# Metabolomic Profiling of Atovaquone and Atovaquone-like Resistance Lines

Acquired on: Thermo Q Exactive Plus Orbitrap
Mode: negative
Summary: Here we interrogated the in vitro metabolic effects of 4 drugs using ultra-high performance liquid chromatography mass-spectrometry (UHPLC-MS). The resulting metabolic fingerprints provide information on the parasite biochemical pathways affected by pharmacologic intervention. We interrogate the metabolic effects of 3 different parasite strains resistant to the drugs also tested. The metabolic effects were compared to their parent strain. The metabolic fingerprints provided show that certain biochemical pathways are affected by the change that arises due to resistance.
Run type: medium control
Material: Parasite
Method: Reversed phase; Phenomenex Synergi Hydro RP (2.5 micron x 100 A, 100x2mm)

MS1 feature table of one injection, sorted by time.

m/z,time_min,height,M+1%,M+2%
495.378,21.20,1.4e5,23,-
474.396,21.20,1.2e5,-,-
554.490,21.20,8.4e4,-,-
554.454,21.21,9.2e4,36,-
526.459,21.23,6.4e5,32,6
269.212,21.23,1.1e5,16,-
653.302,21.27,5.2e5,37,8
339.200,21.27,1.4e5,19,-
575.462,21.28,4.0e5,32,6
415.318,21.28,3.3e5,24,-
531.455,21.28,2.8e5,31,13
574.466,21.28,2.0e5,-,-
551.441,21.28,8.4e4,30,-
299.259,21.32,1.3e5,17,-
337.286,21.32,1.1e5,20,-
421.308,21.36,1.1e5,25,-
488.412,21.39,3.6e5,-,-
509.394,21.39,3.5e5,26,4
877.771,21.39,2.4e5,55,19
855.789,21.39,2.3e5,58,18
523.378,21.39,1.3e5,27,-
254.249,21.40,4.9e5,17,-
596.574,21.40,1.5e5,37,8
773.682,21.40,1.3e5,58,14
759.666,21.40,1.3e5,51,12
547.430,21.40,9.5e4,26,-
531.422,21.40,8.9e4,-,-
395.364,21.42,1.6e5,21,-
485.433,21.42,1.4e5,31,-
373.271,21.42,1.2e5,21,-
338.270,21.44,1.1e5,25,-
346.241,21.45,1.0e5,16,-
271.228,21.46,1.1e5,19,-
471.381,21.47,2.2e5,27,-
475.393,21.49,5.4e5,27,11
518.403,21.49,4.0e5,-,-
405.305,21.49,3.8e5,-,-
483.381,21.49,3.2e5,27,4
495.378,21.49,1.8e5,24,-
455.422,21.49,1.6e5,28,-
474.396,21.49,1.4e5,-,-
428.313,21.49,1.3e5,24,-
447.336,21.49,9.8e4,26,-
354.265,21.50,2.5e5,22,-
286.239,21.50,1.3e5,16,-
458.405,21.50,1.3e5,12,-
413.303,21.53,2.1e5,23,-
272.223,21.53,1.8e5,15,-
469.402,21.57,3.2e5,31,4
385.344,21.57,2.0e5,23,-
415.354,21.57,1.8e5,28,-
345.283,21.57,1.4e5,19,-
411.323,21.57,1.1e5,26,-
382.297,21.60,2.6e5,26,-
281.249,21.70,1.0e5,20,-
526.459,21.73,2.2e5,33,5
441.370,21.73,1.2e5,25,-
773.681,21.73,1.0e5,49,13
452.386,21.73,9.2e4,30,-
254.249,21.74,5.0e5,17,-
509.393,21.74,3.8e5,28,5
488.412,21.74,3.6e5,-,-
877.770,21.74,2.9e5,54,15
855.789,21.74,2.5e5,53,15
759.666,21.74,1.6e5,50,11
523.378,21.74,1.4e5,26,10
547.430,21.74,1.1e5,26,-
531.422,21.74,1.0e5,-,-
355.297,21.76,2.2e5,21,-
395.364,21.82,1.3e5,27,-
455.422,21.82,1.0e5,29,-
469.401,21.85,1.1e5,29,-
443.386,21.89,9.2e4,31,-
568.506,21.91,3.2e5,37,6
433.357,21.93,1.3e5,25,29
528.475,21.95,1.4e5,34,7
430.329,21.95,8.4e4,23,-
387.323,21.98,2.0e5,23,-
318.244,21.99,2.2e5,22,-
340.250,21.99,1.6e5,20,-
469.438,21.99,1.3e5,31,-
357.313,22.07,1.5e5,23,-
313.079,22.07,8.9e4,-,-
469.402,22.13,1.3e5,28,-
289.219,22.18,9.6e4,14,7
526.459,22.19,1.8e5,33,5
341.318,22.30,6.1e5,22,2
377.294,22.30,1.1e5,18,32
